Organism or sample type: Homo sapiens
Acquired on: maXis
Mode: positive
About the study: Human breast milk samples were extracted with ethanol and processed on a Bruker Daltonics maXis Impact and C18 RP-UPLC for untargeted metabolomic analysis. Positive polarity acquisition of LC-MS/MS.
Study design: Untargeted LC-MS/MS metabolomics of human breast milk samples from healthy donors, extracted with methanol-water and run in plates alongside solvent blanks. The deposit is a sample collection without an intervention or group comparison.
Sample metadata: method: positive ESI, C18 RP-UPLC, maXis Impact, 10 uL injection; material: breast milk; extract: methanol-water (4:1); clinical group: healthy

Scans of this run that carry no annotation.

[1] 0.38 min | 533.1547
362.0948/1.00
272.0646/0.43
353.0905/0.33
191.0376/0.32
281.0698/0.29
200.0439/0.24
263.0593/0.21
182.0329/0.20
344.0878/0.15
321.0515/0.14
261.0274/0.07
279.0372/0.07
363.0976/0.06
242.0537/0.05
332.0878/0.04
364.0944/0.03
152.0243/0.03
201.0074/0.03

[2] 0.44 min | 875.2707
362.0965/1.00
533.1535/0.11
363.0977/0.07
353.0920/0.05
533.6532/0.05

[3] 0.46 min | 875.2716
362.0962/1.00
533.1534/0.12
363.1015/0.07
533.6542/0.06
364.0946/0.04

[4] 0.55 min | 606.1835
362.0978/1.00
435.1243/0.47
353.1033/0.28
200.0410/0.27
272.0686/0.23
191.0384/0.20
182.0324/0.19
264.0651/0.18
321.0499/0.14
363.0964/0.14
365.1029/0.12
218.0883/0.10
354.0885/0.10
281.0690/0.09
227.0576/0.09
255.0604/0.08
426.1216/0.08
344.0841/0.08
263.0613/0.07
140.1138/0.07
366.1067/0.07
483.1119/0.07
436.1320/0.07
343.9738/0.06
173.0349/0.06
210.0548/0.06
464.0901/0.06
201.0048/0.05
242.0497/0.05
273.0725/0.05
298.9675/0.05

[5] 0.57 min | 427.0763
279.0378/1.00
261.0273/0.74
237.0297/0.25
280.0375/0.17
201.0043/0.16
297.0513/0.15
170.9926/0.13
182.0349/0.11
177.0075/0.10
219.0301/0.09
189.0110/0.08
213.0033/0.08
185.0113/0.08
321.0499/0.08
162.0144/0.08
242.0056/0.07
98.9764/0.07
174.9807/0.07
195.0003/0.07
200.0405/0.07
262.0276/0.07
167.0190/0.07
191.0309/0.07
185.0563/0.06
207.0156/0.06
98.0556/0.06
161.0093/0.06
307.0333/0.06
366.1195/0.05
182.9933/0.05
196.0217/0.05
297.0878/0.05
252.9212/0.05
171.0289/0.05
116.9849/0.05
127.0324/0.05

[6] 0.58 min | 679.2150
365.1057/1.00
435.1249/0.13
337.0967/0.10
366.1078/0.08
362.0992/0.05
200.0432/0.03
303.0824/0.03
603.1489/0.03
484.1219/0.03

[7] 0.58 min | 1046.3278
362.0967/1.00
533.1561/0.45
365.1041/0.29
533.6547/0.24
363.0978/0.12
534.1542/0.09
534.6520/0.05
344.1296/0.04
163.0590/0.04
325.1099/0.03
145.0475/0.03
326.1230/0.03

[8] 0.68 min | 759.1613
483.1016/1.00
279.0391/0.49
321.0525/0.38
603.1415/0.35
417.0482/0.33
435.0580/0.24
484.1035/0.19
604.1500/0.14
419.0551/0.13
436.0547/0.11
337.1024/0.10
437.0547/0.10
261.0301/0.09
297.0496/0.09
427.6657/0.08
274.0874/0.07
480.1979/0.07
344.0796/0.07
213.0145/0.07
312.0128/0.07
393.0757/0.07
505.0488/0.06
457.0045/0.06
280.0370/0.06
613.5779/0.06
237.0000/0.06
438.0474/0.06
418.0512/0.06
539.9731/0.05
349.9828/0.05
365.1033/0.05
395.0792/0.05
332.9625/0.05
560.5823/0.05
395.1080/0.05
518.9559/0.05

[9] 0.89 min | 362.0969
191.0344/1.00
134.9797/0.90
140.0049/0.86
305.0947/0.78
256.0849/0.73
337.2081/0.72
347.0952/0.72
252.9431/0.71
331.9630/0.71
131.0003/0.63
177.0135/0.61
279.0366/0.61
203.9864/0.60
261.0295/0.60
324.8521/0.59
145.0543/0.58
154.9397/0.57
127.0336/0.56
163.0544/0.55
145.0055/0.54
266.9186/0.54
279.1583/0.52
200.0337/0.52

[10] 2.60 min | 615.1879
337.1047/1.00
338.1103/0.27
301.0724/0.17
328.9843/0.05
339.1203/0.04
481.9455/0.04
338.1914/0.03

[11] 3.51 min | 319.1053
245.0701/1.00
227.0585/0.34
263.0772/0.28
209.0456/0.24
228.0620/0.10
189.0429/0.10
171.0329/0.08
260.0577/0.06
87.0562/0.05
223.0475/0.05
279.0587/0.05
261.0355/0.05
192.0736/0.05
219.0489/0.05
177.0425/0.04
177.0235/0.04
150.0543/0.04
142.9679/0.03

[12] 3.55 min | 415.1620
263.0798/1.00
245.0684/0.44
227.0586/0.37
247.0795/0.10
333.0227/0.10
339.2260/0.09
321.2104/0.09
209.0394/0.09
356.9242/0.09
149.0611/0.08
260.9965/0.08
340.2151/0.08
319.0485/0.08
167.0188/0.07
342.0065/0.07
357.2282/0.07
175.9569/0.07
281.0957/0.07
316.0730/0.07
184.1484/0.07
165.0330/0.07
211.0818/0.07
192.9886/0.07
288.9603/0.06
331.2096/0.06
246.9753/0.06
320.2307/0.06
132.9719/0.06
335.9482/0.06
302.2072/0.06
318.9825/0.06
353.4245/0.06
357.0450/0.06
286.9401/0.06
230.0626/0.06
341.2375/0.06

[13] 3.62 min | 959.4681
286.1756/1.00
183.1484/0.22
287.1775/0.22
211.1431/0.17
189.1226/0.09
858.9023/0.07
385.2430/0.07
858.4009/0.05
288.1816/0.04
729.3489/0.03
302.1794/0.03
686.4028/0.03
171.1142/0.03

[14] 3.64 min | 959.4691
286.1756/1.00
183.1489/0.30
211.1434/0.25
287.1790/0.16
189.1252/0.11
858.4087/0.07
385.2421/0.05
859.1681/0.05
858.8961/0.05
171.0727/0.03

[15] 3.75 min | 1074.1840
286.1750/1.00
287.1785/0.35
183.1516/0.32
204.0907/0.16
211.1442/0.16
385.2437/0.14
189.1228/0.13
813.3619/0.08
315.1292/0.08
806.9284/0.07
659.2352/0.07
812.3542/0.06
910.3588/0.06
86.1159/0.06
112.1192/0.06
884.7648/0.06
366.2299/0.06
869.0824/0.06
1049.1589/0.06
775.6740/0.06
868.5193/0.06
418.1941/0.05
780.9900/0.05
387.2675/0.05
614.7585/0.05
1044.5414/0.05
644.0121/0.05
845.7061/0.05
940.1200/0.05
813.7513/0.05
114.0883/0.05
543.2719/0.05
626.9500/0.05
947.1496/0.05
979.8312/0.05
302.1700/0.05

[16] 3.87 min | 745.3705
286.1757/1.00
183.1480/0.56
211.1430/0.34
189.1214/0.18
217.0814/0.17
260.0891/0.13
252.1316/0.13
416.1348/0.13
175.0654/0.12
347.1252/0.12
710.8227/0.11
156.0768/0.11
287.1802/0.11
520.9689/0.10
422.1628/0.09
659.2716/0.09
212.1454/0.09
545.1857/0.09
272.0703/0.08
626.2671/0.08
504.0270/0.08
673.8057/0.08
522.0030/0.08
668.3469/0.08
319.1371/0.08
559.7276/0.08
161.1219/0.08
386.1806/0.08
329.1237/0.07
641.0343/0.07
258.1157/0.07
439.9915/0.07
725.3215/0.07
479.7375/0.07
560.9052/0.07
719.8525/0.07

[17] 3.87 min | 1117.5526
286.1742/1.00
211.1417/0.26
1117.5560/0.16
924.9238/0.15
974.4751/0.15
287.1761/0.14
385.2400/0.14
974.9800/0.12
668.2730/0.11
183.1477/0.11
333.0638/0.10
850.3978/0.09
915.9071/0.08
416.1418/0.08
401.2320/0.08
916.4254/0.08
975.4630/0.08
355.0412/0.07
916.9686/0.07
965.4601/0.07
347.1194/0.06
563.2007/0.06
242.0755/0.06
774.8497/0.06
850.8862/0.06
334.0776/0.06
217.0813/0.05
911.9260/0.05
189.1309/0.05
739.6334/0.05
1080.0269/0.05
974.1357/0.05
815.3771/0.05
999.9269/0.05
260.0847/0.04
686.4036/0.04

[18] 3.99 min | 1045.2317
372.1531/1.00
243.1090/0.84
862.4755/0.58
485.2375/0.47
169.1341/0.44
785.9483/0.43
197.1275/0.39
598.3179/0.34
183.1497/0.34
785.4422/0.34
784.9423/0.33
687.3755/0.33
426.2348/0.32
280.1653/0.31
783.4204/0.30
701.3911/0.30
132.0761/0.28
373.1559/0.27
298.1712/0.27
729.3984/0.26
572.8361/0.25
136.0754/0.25
415.2504/0.24
365.2061/0.24
782.9097/0.23
881.4738/0.23
577.8157/0.21
408.2237/0.21
933.5114/0.21
572.3235/0.20
863.4778/0.19
666.3518/0.19
687.8856/0.19
448.2387/0.18
644.8456/0.18
775.4043/0.18

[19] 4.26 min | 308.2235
308.2210/1.00
290.2127/0.96
262.2156/0.27
291.2146/0.23
192.1331/0.21
179.1283/0.20
149.0146/0.14
136.0770/0.12
123.0673/0.11
229.0769/0.09
229.1074/0.07
220.9525/0.07
232.0735/0.07
100.9704/0.06
251.1550/0.06
259.8637/0.06
202.8705/0.06
285.1708/0.06
179.9935/0.05
163.1004/0.05
116.9978/0.05
222.8966/0.05
252.8885/0.05
258.9514/0.05
131.0026/0.05
131.0299/0.05
137.0831/0.05
270.9718/0.05
301.1949/0.05
161.0579/0.05

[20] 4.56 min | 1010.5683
325.1856/1.00
169.1323/0.92
205.1195/0.87
197.1281/0.85
396.2261/0.79
280.1665/0.68
509.3088/0.67
572.3328/0.59
448.2288/0.53
426.2367/0.52
183.1479/0.48
862.4780/0.44
622.3911/0.37
729.4057/0.37
211.1462/0.35
268.1648/0.34
578.2657/0.32
933.5135/0.32
143.1177/0.29
572.8323/0.29
863.4830/0.29
679.4142/0.28
230.1123/0.28
740.3679/0.24
735.4663/0.23
415.2510/0.23
666.3630/0.23
510.3081/0.22
408.2190/0.21
573.3279/0.20
252.1105/0.20
298.1744/0.20
261.1215/0.20
171.1132/0.19
136.0752/0.19
184.1520/0.18

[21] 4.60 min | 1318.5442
1143.6536/1.00
354.1772/0.72
572.3274/0.66
426.2335/0.65
1144.6515/0.64
862.4763/0.62
468.2629/0.56
453.2449/0.52
784.9399/0.50
387.2011/0.45
955.5638/0.42
369.1935/0.39
226.1181/0.36
785.4455/0.36
280.1659/0.35
729.4017/0.35
552.3151/0.35
300.1696/0.35
572.8304/0.33
956.5673/0.33
873.5562/0.33
906.5306/0.31
956.0656/0.28
1145.6599/0.27
141.1030/0.26
863.4854/0.26
298.1767/0.26
906.0319/0.24
272.1756/0.23
169.1327/0.22
325.1862/0.22
415.2552/0.22
408.2216/0.21
469.2578/0.21
183.1476/0.21
933.5157/0.20

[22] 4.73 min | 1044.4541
226.1183/1.00
354.1777/0.93
862.4806/0.46
252.1100/0.41
185.1279/0.38
890.0168/0.36
211.1433/0.36
183.1512/0.31
453.2447/0.31
1038.6256/0.28
261.1201/0.28
889.5292/0.27
660.8753/0.26
355.1800/0.26
323.1664/0.25
448.2313/0.24
1038.1230/0.24
812.4418/0.23
426.2424/0.23
282.1758/0.23
198.1216/0.23
863.4832/0.22
729.4091/0.22
1039.1151/0.22
136.0730/0.22
243.1418/0.21
138.0539/0.21
615.3564/0.21
298.2150/0.21
873.5656/0.21
905.4905/0.21
197.1298/0.21
280.1613/0.20
933.5264/0.20
86.0966/0.20
233.1295/0.20

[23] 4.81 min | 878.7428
203.1200/1.00
211.1424/0.65
155.1165/0.64
507.2242/0.63
197.1290/0.54
183.1489/0.52
226.1185/0.50
217.1322/0.49
245.1260/0.48
836.5199/0.40
169.1320/0.40
525.3347/0.38
326.2079/0.38
310.2104/0.36
438.3023/0.35
110.0718/0.30
231.1143/0.29
86.0973/0.28
129.1019/0.27
815.4471/0.26
837.5212/0.25
815.7742/0.23
339.2049/0.22
116.0705/0.22
242.1830/0.20
816.1144/0.20
508.2251/0.19
198.1279/0.18
755.4529/0.17
439.2941/0.17
226.1545/0.17
427.2300/0.17
341.1462/0.16
381.2131/0.15
816.4429/0.15
777.4222/0.15

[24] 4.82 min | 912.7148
226.1182/1.00
183.1489/0.38
354.1753/0.35
323.1717/0.33
436.2551/0.28
511.2824/0.23
355.2318/0.22
211.1446/0.22
624.3704/0.21
598.3027/0.19
233.1272/0.15
309.1549/0.15
697.3718/0.15
212.1408/0.14
565.3754/0.13
226.1547/0.13
729.4065/0.13
466.2474/0.12
197.1268/0.11
295.1745/0.11
324.1755/0.11
205.1172/0.10
453.2448/0.10
325.1849/0.10
408.2624/0.10
470.2448/0.10
261.1234/0.10
873.5543/0.10
169.1343/0.10
198.1217/0.10
115.0844/0.09
604.3375/0.09
282.1823/0.09
327.1624/0.09
339.1984/0.09
227.1194/0.09

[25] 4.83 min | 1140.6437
226.1179/1.00
511.2844/0.46
183.1483/0.44
624.3728/0.42
1051.5978/0.38
354.1754/0.36
323.1713/0.34
436.2536/0.33
327.1653/0.33
309.1533/0.30
211.1422/0.27
280.1643/0.27
862.4770/0.26
1052.5984/0.25
355.2320/0.23
101.0698/0.21
625.3726/0.19
198.1235/0.18
440.2505/0.18
946.5400/0.16
226.1553/0.16
197.1274/0.15
227.1197/0.15
697.3779/0.15
426.2335/0.15
396.2250/0.14
552.3154/0.14
408.2605/0.14
453.2443/0.14
905.4891/0.14
115.0859/0.14
422.2425/0.13
199.1784/0.13
169.1314/0.12
824.4649/0.12
325.1888/0.12

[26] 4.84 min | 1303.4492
226.1179/1.00
624.3682/0.80
1051.5962/0.80
1143.6519/0.68
511.2879/0.65
1052.6047/0.60
323.1719/0.47
355.2322/0.42
862.4719/0.39
436.2528/0.39
327.1683/0.37
1144.6589/0.36
440.2498/0.35
697.3665/0.29
512.2891/0.29
596.3786/0.29
354.1755/0.28
721.4277/0.26
309.1563/0.26
946.5200/0.26
784.9426/0.25
625.3730/0.22
198.1257/0.22
905.4868/0.22
169.1344/0.21
1053.5989/0.20
183.1525/0.20
211.1450/0.20
999.5726/0.18
437.2578/0.18
572.3329/0.18
1276.7057/0.18
448.2308/0.17
339.2050/0.17
744.4174/0.17
470.2428/0.17

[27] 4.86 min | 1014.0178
226.1191/1.00
183.1483/0.46
436.2518/0.41
323.1736/0.41
511.2827/0.30
355.2352/0.29
211.1411/0.27
327.1662/0.26
354.1772/0.26
862.4821/0.21
169.1345/0.21
625.3756/0.21
624.3696/0.21
952.5242/0.20
552.3129/0.20
198.1242/0.20
453.2433/0.19
226.1510/0.19
355.1780/0.19
697.3662/0.18
227.1752/0.18
227.1215/0.17
309.1537/0.17
243.1437/0.17
426.2379/0.16
598.3079/0.16
696.4203/0.16
873.5493/0.16
721.4272/0.15
197.1277/0.15
280.1655/0.15
440.2472/0.14
415.2510/0.14
905.4896/0.14
205.1206/0.14
437.2592/0.13

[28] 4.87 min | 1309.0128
226.1175/1.00
436.2567/0.43
327.1612/0.41
1143.6550/0.33
511.2859/0.33
355.2322/0.32
354.1796/0.32
1051.5880/0.30
323.1684/0.30
199.1792/0.30
227.1751/0.30
624.3713/0.29
226.1533/0.26
512.2921/0.25
183.1488/0.25
295.1719/0.25
328.1727/0.23
1053.5983/0.22
566.3766/0.22
1052.5920/0.21
453.2363/0.20
1144.6523/0.20
169.1333/0.19
426.2434/0.19
663.4200/0.19
101.0733/0.19
198.1217/0.18
784.9345/0.18
862.4864/0.18
408.2642/0.17
493.2820/0.17
355.1776/0.16
696.4199/0.16
625.3623/0.15
356.2388/0.15
415.2411/0.15

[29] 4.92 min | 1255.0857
226.1175/1.00
268.1640/0.70
410.2394/0.66
1242.1633/0.57
911.5045/0.51
1242.6747/0.50
566.3256/0.49
453.2375/0.43
367.2343/0.43
183.1497/0.40
169.0960/0.39
588.2779/0.36
1074.5653/0.35
465.2161/0.34
1243.1881/0.33
211.1438/0.31
578.3021/0.28
776.4667/0.27
1243.6798/0.27
1075.5648/0.26
411.2433/0.26
340.1637/0.25
363.1669/0.24
436.2492/0.24
282.1792/0.23
318.1423/0.22
912.4913/0.22
939.4897/0.21
549.3372/0.21
480.3143/0.21
1144.1125/0.20
136.0761/0.19
1145.1144/0.18
523.3247/0.18
198.1241/0.18
368.2337/0.18

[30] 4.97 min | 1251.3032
438.2339/1.00
226.1174/0.84
439.2367/0.33
323.1741/0.29
436.2579/0.17
211.1475/0.16
624.3759/0.16
388.1682/0.15
183.1483/0.15
440.2419/0.15
204.0819/0.14
366.1384/0.14
198.1228/0.14
305.1577/0.13
227.1150/0.11
422.2412/0.11
453.2444/0.11
341.1772/0.10
367.2318/0.10
138.0589/0.10
327.1629/0.09
566.3474/0.09
1059.5959/0.09
295.1804/0.08
889.5343/0.08
101.0685/0.08
511.3050/0.08
946.5480/0.08
1059.6312/0.08
169.1325/0.07
242.1457/0.07
698.3669/0.07
596.3798/0.07
239.1052/0.07
324.1693/0.07
339.1990/0.07

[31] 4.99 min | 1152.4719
226.1171/1.00
204.0864/0.28
323.1707/0.27
436.2566/0.25
211.1449/0.25
198.1250/0.24
183.1463/0.22
340.1656/0.20
274.0907/0.18
624.3728/0.16
339.2074/0.15
168.0643/0.14
261.1251/0.14
366.1411/0.14
598.3023/0.13
470.2386/0.13
186.0724/0.12
1143.6561/0.12
697.3621/0.11
507.2172/0.11
115.0880/0.11
138.0580/0.11
480.3148/0.11
327.1640/0.10
217.1345/0.10
889.5449/0.10
136.0751/0.10
1059.6066/0.10
511.2839/0.10
550.3398/0.10
268.1686/0.09
110.0700/0.09
451.2265/0.09
426.2406/0.09
310.1824/0.09
227.1229/0.09

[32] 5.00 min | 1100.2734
226.1182/1.00
211.1434/0.32
436.2539/0.26
183.1499/0.22
198.1231/0.20
204.0864/0.18
323.1696/0.17
453.2441/0.17
354.1766/0.15
309.1534/0.15
598.2993/0.14
624.3738/0.14
507.2201/0.12
339.2016/0.12
169.1411/0.12
227.1203/0.11
327.1667/0.11
233.1265/0.11
422.2318/0.10
367.2327/0.10
578.2954/0.10
280.1649/0.10
452.2852/0.10
212.1461/0.10
697.3619/0.10
197.1268/0.10
268.1629/0.10
806.4175/0.10
120.0828/0.10
274.0947/0.10
511.2863/0.09
261.1218/0.09
340.1930/0.09
1059.6277/0.09
115.0861/0.09
437.2137/0.09

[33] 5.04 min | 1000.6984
226.1189/1.00
183.1493/0.50
211.1447/0.47
436.2567/0.34
624.3718/0.25
217.1336/0.25
339.2019/0.24
323.1692/0.21
354.1775/0.20
169.1326/0.19
327.1667/0.19
598.2987/0.19
507.2228/0.18
197.1270/0.18
204.0885/0.18
511.2884/0.17
862.4746/0.17
470.2412/0.15
198.1222/0.15
110.0713/0.15
226.1532/0.15
115.0859/0.14
309.1552/0.14
245.1288/0.14
268.1623/0.14
625.3782/0.13
453.2467/0.13
325.1845/0.13
697.3624/0.13
578.2914/0.12
136.0750/0.12
889.5397/0.12
233.1255/0.12
729.4031/0.12
698.3680/0.11
873.5563/0.11

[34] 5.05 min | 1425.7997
226.1180/1.00
436.2549/0.79
211.1426/0.33
323.1710/0.28
183.1479/0.28
511.2884/0.28
624.3671/0.26
408.2599/0.23
327.1643/0.20
1059.6135/0.19
437.2566/0.18
598.3010/0.18
697.3710/0.18
1190.6698/0.17
1190.1628/0.16
470.2442/0.15
640.3764/0.15
893.9907/0.14
493.2793/0.14
342.1824/0.14
198.1222/0.14
1060.6191/0.13
1190.4136/0.13
440.2468/0.13
1016.0803/0.13
339.2041/0.12
625.3739/0.12
894.4891/0.12
110.0706/0.12
422.2400/0.12
227.1221/0.12
1354.7610/0.12
893.4822/0.12
226.1518/0.12
640.8827/0.11
1133.6251/0.11

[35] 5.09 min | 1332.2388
226.1171/1.00
323.1704/0.29
511.2812/0.26
345.1731/0.26
183.1484/0.21
342.1880/0.20
410.2441/0.19
436.2579/0.18
310.2067/0.18
169.1326/0.17
129.1021/0.17
318.1447/0.17
340.1555/0.16
507.2246/0.16
204.0831/0.16
354.1815/0.15
211.1436/0.14
845.4433/0.14
465.2128/0.14
299.2068/0.13
243.1429/0.13
130.0658/0.12
780.4074/0.12
507.2842/0.11
578.3003/0.11
198.1259/0.11
261.1166/0.11
217.1395/0.11
268.1656/0.11
324.2199/0.11
366.1359/0.11
227.1192/0.10
743.9604/0.10
138.0574/0.10
1143.6360/0.10
328.1495/0.10

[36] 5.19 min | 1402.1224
226.1188/1.00
436.2531/0.48
183.1474/0.36
624.3667/0.25
323.1696/0.24
211.1438/0.22
470.2449/0.22
327.1652/0.21
203.1195/0.21
231.1168/0.19
408.2578/0.18
339.2010/0.17
309.1545/0.17
511.2853/0.16
862.4758/0.16
755.4625/0.15
1136.8770/0.14
784.9460/0.14
440.2517/0.14
1283.7241/0.13
1283.3729/0.12
1143.6532/0.12
155.1186/0.12
197.1303/0.12
437.2588/0.11
1283.0547/0.11
1059.6239/0.11
598.3032/0.11
1144.6482/0.11
596.3734/0.11
697.3727/0.11
721.4242/0.11
257.1246/0.11
342.1814/0.11
427.2337/0.11
512.2859/0.10

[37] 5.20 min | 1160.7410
226.1175/1.00
211.1441/0.79
203.1201/0.65
436.2561/0.61
323.1701/0.53
183.1480/0.52
624.3623/0.38
453.2432/0.35
1059.6221/0.31
354.1789/0.31
1060.6154/0.29
598.3041/0.28
1143.6487/0.28
197.1274/0.28
533.3101/0.26
946.5297/0.25
862.4711/0.25
721.4174/0.22
245.1269/0.22
599.3023/0.22
1144.6499/0.22
309.1560/0.21
511.2861/0.21
327.1702/0.20
212.1430/0.20
268.1622/0.20
470.2502/0.20
169.1306/0.19
217.1281/0.19
836.5218/0.19
408.2570/0.18
198.1265/0.18
226.1544/0.18
280.1716/0.18
697.3693/0.17
231.1151/0.17

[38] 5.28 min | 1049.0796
226.1177/1.00
183.1483/0.58
211.1433/0.49
323.1702/0.32
436.2559/0.31
354.1767/0.25
624.3708/0.24
198.1233/0.22
453.2430/0.21
169.1334/0.20
268.1629/0.18
410.2374/0.17
697.3740/0.16
197.1264/0.16
598.3079/0.15
470.2431/0.15
422.2375/0.14
367.2367/0.13
511.2917/0.13
309.1573/0.13
169.0965/0.13
257.1259/0.13
862.4840/0.13
227.1170/0.13
566.3252/0.13
437.2567/0.12
327.1637/0.12
533.3063/0.11
408.2581/0.11
448.2312/0.11
572.3259/0.10
226.1524/0.10
663.4161/0.10
552.3139/0.10
212.1410/0.10
340.1775/0.10

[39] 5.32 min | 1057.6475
226.1170/1.00
211.1444/0.40
183.1489/0.27
198.1269/0.23
323.1761/0.22
507.2178/0.20
436.2562/0.20
453.2420/0.18
354.1763/0.18
203.1202/0.18
438.3056/0.17
212.1475/0.17
169.1308/0.16
231.1132/0.15
511.2911/0.14
268.1646/0.13
437.2599/0.13
101.0716/0.13
226.1574/0.12
341.2540/0.12
578.2994/0.12
342.1880/0.12
625.3719/0.12
598.3022/0.11
466.2473/0.11
697.3730/0.10
410.2459/0.10
169.0960/0.10
408.2238/0.10
599.3038/0.10
663.4184/0.10
197.1244/0.10
324.2254/0.09
261.1203/0.09
310.2056/0.09
624.3589/0.09

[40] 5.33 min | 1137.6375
226.1172/1.00
211.1434/0.36
183.1487/0.30
436.2523/0.29
410.2394/0.25
268.1625/0.24
110.0714/0.24
367.2356/0.24
197.1270/0.24
354.1758/0.23
862.4615/0.22
340.1856/0.22
340.1588/0.21
169.0963/0.21
733.4309/0.21
309.1530/0.19
323.1734/0.19
1059.6351/0.19
624.3736/0.19
260.1056/0.17
199.1782/0.16
776.4639/0.16
198.1237/0.15
245.1295/0.15
233.1281/0.15
299.2088/0.15
226.1544/0.15
169.1337/0.15
493.2761/0.14
578.3021/0.13
453.2437/0.13
621.8675/0.12
567.3336/0.12
480.3144/0.12
261.1214/0.12
1072.6007/0.11
